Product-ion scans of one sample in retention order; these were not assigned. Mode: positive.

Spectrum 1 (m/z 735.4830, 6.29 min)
149.1022 | 83; 161.1344 | 81; 171.1248 | 79; 172.0963 | 106; 254.0952 | 82; 313.1384 | 74; 423.2072 | 71; 486.4438 | 84; 576.9832 | 72; 735.4851 | 1000

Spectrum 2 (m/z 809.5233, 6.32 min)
131.0695 | 35; 172.0991 | 46; 193.1492 | 28; 209.0528 | 40; 292.9803 | 31; 405.6826 | 29; 644.0153 | 29; 649.3262 | 29; 737.5114 | 76; 809.5226 | 1000

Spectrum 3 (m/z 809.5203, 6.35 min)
82.9477 | 16; 132.0792 | 20; 188.1094 | 18; 408.7839 | 16; 410.1115 | 16; 583.0978 | 16; 599.6277 | 20; 737.5015 | 60; 738.4977 | 19; 809.5222 | 1000

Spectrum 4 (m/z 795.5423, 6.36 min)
233.1751 | 5; 795.5423 | 1000

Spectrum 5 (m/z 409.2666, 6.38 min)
105.0724 | 209; 129.0698 | 174; 142.9567 | 223; 193.1353 | 189; 313.0715 | 180; 319.2047 | 186; 350.2084 | 211; 371.1603 | 240; 371.3193 | 186; 409.2614 | 1000

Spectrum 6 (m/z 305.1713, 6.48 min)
128.0611 | 154; 143.0861 | 1000; 144.0891 | 155; 145.0970 | 84; 155.0843 | 176; 157.1072 | 136; 181.1058 | 121; 185.1332 | 152; 199.1121 | 177; 213.1293 | 154

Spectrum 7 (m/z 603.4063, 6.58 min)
124.0864 | 27; 138.0527 | 31; 161.1394 | 28; 177.1140 | 25; 306.8585 | 30; 341.1669 | 26; 541.7029 | 26; 561.3516 | 33; 562.3602 | 25; 603.4051 | 1000

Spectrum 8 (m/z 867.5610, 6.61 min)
172.0938 | 23; 201.1243 | 22; 547.9777 | 21; 644.0330 | 29; 646.5380 | 21; 768.5620 | 21; 795.5442 | 23; 796.5444 | 35; 863.6131 | 21; 867.5622 | 1000

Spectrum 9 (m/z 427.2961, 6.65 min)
117.0930 | 1000; 163.0278 | 660; 175.1510 | 868; 198.0486 | 651; 215.1163 | 642; 255.1564 | 906; 263.0659 | 698; 329.1971 | 688; 331.2279 | 708; 350.8192 | 717

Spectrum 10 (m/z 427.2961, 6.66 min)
90.9743 | 876; 95.0849 | 639; 117.0885 | 990; 133.0667 | 691; 155.0674 | 639; 184.1034 | 701; 219.0566 | 752; 261.1474 | 660; 277.1246 | 660; 288.9716 | 1000

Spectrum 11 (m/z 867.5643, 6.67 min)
172.1072 | 22; 238.1769 | 19; 252.1625 | 20; 255.1008 | 33; 496.9272 | 19; 503.8250 | 21; 795.5496 | 35; 796.5439 | 34; 846.5872 | 22; 867.5640 | 1000

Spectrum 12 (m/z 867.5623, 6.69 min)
131.0687 | 38; 156.9672 | 34; 188.1067 | 34; 255.0564 | 34; 257.3253 | 34; 327.1896 | 37; 342.9467 | 35; 464.1104 | 32; 863.9489 | 32; 867.5638 | 1000

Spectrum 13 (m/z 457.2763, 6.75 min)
95.0850 | 100; 107.0546 | 96; 109.1050 | 83; 171.1171 | 108; 172.0990 | 102; 183.1221 | 82; 188.1095 | 82; 355.2009 | 107; 436.8372 | 83; 457.2776 | 1000

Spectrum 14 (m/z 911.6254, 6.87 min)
102.0699 | 20; 117.0885 | 37; 253.1138 | 15; 254.1103 | 17; 291.2125 | 25; 340.0701 | 17; 387.9254 | 15; 480.9608 | 16; 494.2472 | 21; 911.6291 | 1000

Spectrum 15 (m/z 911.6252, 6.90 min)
117.0925 | 16; 233.1674 | 10; 293.2321 | 10; 493.2132 | 11; 626.1063 | 9; 652.6183 | 9; 722.0780 | 9; 907.6765 | 9; 909.2984 | 9; 911.6263 | 1000

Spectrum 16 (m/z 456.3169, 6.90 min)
91.0572 | 507; 102.0578 | 565; 199.1244 | 761; 248.0968 | 500; 286.9675 | 486; 313.2030 | 1000; 331.2039 | 616; 335.1419 | 486; 363.2684 | 630; 429.2881 | 602

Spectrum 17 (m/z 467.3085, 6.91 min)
137.0663 | 35; 161.1309 | 36; 168.0000 | 39; 180.0765 | 33; 313.2053 | 35; 337.2726 | 89; 464.8022 | 44; 465.2457 | 39; 465.3076 | 37; 467.3073 | 1000

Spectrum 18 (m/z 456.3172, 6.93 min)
101.0620 | 371; 117.0903 | 589; 123.1161 | 510; 164.1211 | 342; 187.1535 | 361; 313.1953 | 1000; 331.2097 | 381; 371.2543 | 376; 389.2532 | 856; 447.2856 | 485

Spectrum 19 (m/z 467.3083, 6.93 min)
91.0553 | 42; 115.0048 | 38; 117.0914 | 45; 169.0245 | 38; 225.1330 | 36; 307.1461 | 43; 331.2052 | 39; 337.2700 | 122; 465.2659 | 51; 467.3077 | 1000

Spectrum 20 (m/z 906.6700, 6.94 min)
115.0762 | 152; 117.0913 | 1000; 118.0976 | 146; 131.0709 | 508; 175.1336 | 574; 189.1102 | 217; 233.1758 | 499; 291.2135 | 174; 407.2920 | 164; 906.6619 | 315

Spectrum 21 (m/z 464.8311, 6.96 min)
81.0706 | 327; 87.0424 | 615; 115.0762 | 351; 138.0341 | 400; 169.0277 | 1000; 203.1142 | 639; 232.1284 | 322; 289.1288 | 434; 337.2731 | 814; 403.2209 | 444

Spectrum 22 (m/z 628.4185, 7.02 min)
89.0602 | 863; 112.0801 | 658; 124.0822 | 615; 133.0862 | 965; 144.0865 | 684; 155.1120 | 837; 173.0966 | 940; 177.1119 | 1000; 215.1453 | 590; 427.2372 | 710

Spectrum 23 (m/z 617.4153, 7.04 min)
131.0721 | 417; 133.0867 | 841; 144.0762 | 435; 177.1115 | 314; 188.1020 | 322; 415.9771 | 562; 455.9850 | 399; 476.0009 | 812; 540.0025 | 1000; 558.0148 | 707

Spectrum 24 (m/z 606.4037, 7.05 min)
107.9657 | 78; 115.0783 | 65; 174.0737 | 113; 177.1111 | 77; 233.1805 | 81; 289.1304 | 68; 319.1728 | 94; 397.2176 | 70; 540.7687 | 66; 606.3957 | 1000

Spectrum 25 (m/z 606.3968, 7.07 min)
102.0687 | 148; 121.1058 | 127; 133.0859 | 162; 159.0500 | 145; 161.1369 | 129; 177.1178 | 138; 367.0714 | 127; 481.2570 | 148; 591.3704 | 129; 606.3907 | 1000

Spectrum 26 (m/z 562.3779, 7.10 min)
89.0589 | 459; 133.0874 | 1000; 144.0820 | 412; 177.1106 | 416; 188.0957 | 325; 203.1139 | 603; 217.1095 | 330; 239.1413 | 345; 284.8677 | 646; 301.1420 | 584

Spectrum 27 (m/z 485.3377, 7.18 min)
117.0894 | 751; 172.0975 | 829; 173.1038 | 565; 254.1005 | 1000; 313.1960 | 508; 317.1772 | 617; 329.1595 | 425; 330.1919 | 497; 389.2519 | 746; 447.2921 | 487

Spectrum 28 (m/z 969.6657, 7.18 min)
117.0915 | 34; 161.0611 | 14; 175.1336 | 25; 233.1851 | 15; 254.1077 | 15; 265.1465 | 13; 349.2862 | 17; 758.6500 | 16; 966.7114 | 18; 969.6679 | 1000

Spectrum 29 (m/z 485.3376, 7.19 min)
79.0684 | 547; 87.0429 | 670; 117.0910 | 995; 133.0827 | 408; 172.0948 | 905; 175.1352 | 815; 254.0997 | 966; 313.1994 | 821; 331.2111 | 1000; 392.9574 | 447

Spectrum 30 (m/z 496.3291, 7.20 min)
115.0740 | 30; 117.0891 | 25; 172.0952 | 41; 175.1339 | 23; 264.9974 | 22; 319.2189 | 23; 389.2477 | 26; 493.3127 | 27; 493.8170 | 24; 496.3298 | 1000

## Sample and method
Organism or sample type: Zea mays
MS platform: maXis
Preparation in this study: Rhizosphere extracted with 80% methanol; maXis QTOF, C18 column, positive mode, 5 µL injection.
Sample: treatment: LB only (control); method: C18 column, positive mode, maXis; material: maize rhizosphere; extract: 80% methanol
Data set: 2015 10 05 BacilliInteractions
Tags: Bacillus Interaction Rhizosphere, Maize
